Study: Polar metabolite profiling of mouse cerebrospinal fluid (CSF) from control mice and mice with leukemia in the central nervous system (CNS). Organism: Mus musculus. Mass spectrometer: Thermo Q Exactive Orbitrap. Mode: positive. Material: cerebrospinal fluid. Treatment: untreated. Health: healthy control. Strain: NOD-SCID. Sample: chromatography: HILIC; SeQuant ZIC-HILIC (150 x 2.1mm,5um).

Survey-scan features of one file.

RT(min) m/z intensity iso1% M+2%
17.39 948.764 1.0e6 - -
17.39 104.008 8.5e5 - -
17.39 601.845 8.1e5 - -
17.39 342.896 6.1e5 - -
17.39 84.963 4.2e5 - -
17.39 582.338 3.7e5 - -
17.39 382.904 3.2e5 - -
17.39 728.821 3.1e5 - -
17.39 292.920 3.0e5 - -
17.41 274.935 1.4e6 - -
17.41 946.791 7.4e5 - -
17.41 731.760 5.8e5 - -
17.41 805.758 5.5e5 56 -
17.41 666.321 4.7e5 - -
17.41 824.798 3.8e5 - -
17.44 128.915 1.4e6 - -
17.44 488.868 7.3e5 - -
17.44 166.045 6.6e5 - -
17.44 697.319 5.6e5 - -
17.44 234.821 4.0e5 - -
17.44 298.921 3.7e5 - -
17.44 572.820 2.9e5 - -
17.44 886.801 2.4e5 - -
17.47 883.761 2.8e5 - -
17.49 274.897 7.8e5 - -
17.49 799.778 3.6e5 - -
17.49 123.078 3.4e5 - -
17.49 235.012 2.5e5 - -
17.52 704.805 4.9e5 - -
17.52 122.085 4.6e5 - -
17.52 861.778 4.6e5 - -
17.52 757.787 4.4e5 - -
17.52 779.768 4.0e5 - -
17.52 122.076 4.0e5 - -
17.52 622.794 3.2e5 - -
17.52 154.097 3.0e5 - -
17.52 613.776 2.7e5 - -
17.52 77.643 2.1e5 - -
17.55 128.915 1.2e6 - -
17.55 748.772 4.1e5 - -
